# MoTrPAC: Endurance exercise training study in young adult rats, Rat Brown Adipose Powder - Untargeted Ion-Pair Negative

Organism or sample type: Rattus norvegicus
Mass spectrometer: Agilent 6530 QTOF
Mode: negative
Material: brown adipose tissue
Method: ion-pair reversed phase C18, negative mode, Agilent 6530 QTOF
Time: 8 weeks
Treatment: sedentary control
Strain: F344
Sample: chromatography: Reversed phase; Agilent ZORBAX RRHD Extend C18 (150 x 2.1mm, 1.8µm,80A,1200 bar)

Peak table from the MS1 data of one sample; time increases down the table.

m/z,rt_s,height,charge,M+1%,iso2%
962.979,854,2.1e3,-,-,-
1122.973,855,5.1e3,-,-,-
1084.995,855,3.3e3,-,-,-
1155.002,855,3.3e3,-,-,-
1139.005,855,3.2e3,-,-,-
1090.997,855,3.2e3,-,-,-
1189.001,855,2.9e3,-,-,-
1080.988,855,2.8e3,-,-,-
1018.990,855,2.6e3,-,-,-
415.334,855,2.6e3,-,-,-
1016.993,855,2.5e3,-,-,-
986.994,855,2.1e3,-,-,-
546.247,855,2.1e3,-,-,-
918.986,855,2.1e3,-,-,-
1145.002,856,3.3e3,-,-,-
1126.998,856,3.3e3,-,-,-
1195.006,856,3.3e3,-,-,-
1074.997,856,3.2e3,1,86,-
1114.018,856,3.2e3,-,-,-
1120.991,856,3.2e3,-,-,-
1032.996,856,2.9e3,-,-,-
1014.986,856,2.8e3,-,-,-
1018.007,856,2.6e3,-,-,-
976.984,856,2.3e3,-,-,-
952.998,857,5.3e3,-,-,-
1169.005,857,3.9e3,-,-,-
992.257,857,3.9e3,1,48,-
1082.006,857,3.9e3,-,-,-
1170.992,857,3.8e3,-,-,-
295.215,857,3.6e3,-,-,-
1187.004,857,3.4e3,-,-,-
1108.995,857,3.3e3,-,-,-
1099.000,857,3.3e3,-,-,-
1136.992,857,3.2e3,-,-,-
1092.998,857,3.1e3,-,-,-
1197.003,857,3.0e3,-,-,-
1040.996,857,3.0e3,-,-,-
1050.996,857,2.8e3,-,-,-
1196.024,857,2.8e3,-,-,-
1024.993,857,2.5e3,-,-,-
914.982,857,2.3e3,-,-,-
992.989,857,2.3e3,-,-,-
1002.008,857,2.2e3,-,-,-
434.268,858,7.9e3,1,21,-
572.287,858,6.5e3,-,-,-
1167.000,858,3.5e3,1,88,-
1003.997,858,3.2e3,-,-,-
1178.012,858,3.1e3,-,-,-
1131.001,858,3.0e3,-,-,-
1028.997,858,3.0e3,-,-,-
1124.000,858,2.9e3,-,-,-
1022.995,858,2.8e3,-,-,-
1078.996,858,2.7e3,-,-,-
1101.006,858,2.7e3,-,-,-
1026.993,858,2.6e3,-,-,-
1012.991,858,2.5e3,-,-,-
974.991,858,2.4e3,-,-,-
910.967,858,2.4e3,-,-,-
994.989,858,2.2e3,-,-,-
959.998,858,2.2e3,-,-,-
231.934,859,5.9e3,-,-,-
1066.006,859,3.3e3,-,-,-
1052.994,859,3.2e3,-,-,-
1048.000,859,3.0e3,1,86,-
1154.014,859,3.0e3,-,-,-
1044.004,859,3.0e3,-,-,-
1174.008,859,2.9e3,-,-,-
1126.012,859,2.8e3,-,-,-
1058.992,859,2.7e3,-,-,-
1076.991,859,2.7e3,-,-,-
390.297,859,2.6e3,-,-,-
1012.001,859,2.6e3,-,-,-
1055.002,859,2.6e3,-,-,-
964.001,859,2.5e3,-,-,-
1008.991,859,2.3e3,-,-,-
485.258,859,2.0e3,-,-,-
266.201,860,5.6e3,-,-,-
1037.993,860,5.1e3,-,-,-
1152.013,860,3.4e3,-,-,-
1183.002,860,3.3e3,-,-,-
1022.006,860,3.3e3,-,-,-
1140.011,860,3.3e3,-,-,-
1052.006,860,3.2e3,-,-,-
527.295,860,3.1e3,-,-,-
1111.006,860,3.1e3,1,101,-
1182.019,860,3.1e3,-,-,-
1006.001,860,2.9e3,-,-,-
456.290,860,2.7e3,-,-,-
329.194,860,2.7e3,-,-,-
1062.998,860,2.7e3,-,-,-
1042.996,860,2.6e3,-,-,-
970.991,860,2.6e3,-,-,-
967.996,860,2.3e3,1,76,-
512.289,860,2.1e3,-,-,-
931.996,860,2.0e3,-,-,-
316.908,861,7.4e3,-,-,-
1128.009,861,3.7e3,1,98,82
1170.013,861,3.4e3,-,-,-
1082.993,861,3.2e3,-,-,-
1056.005,861,3.2e3,-,-,-
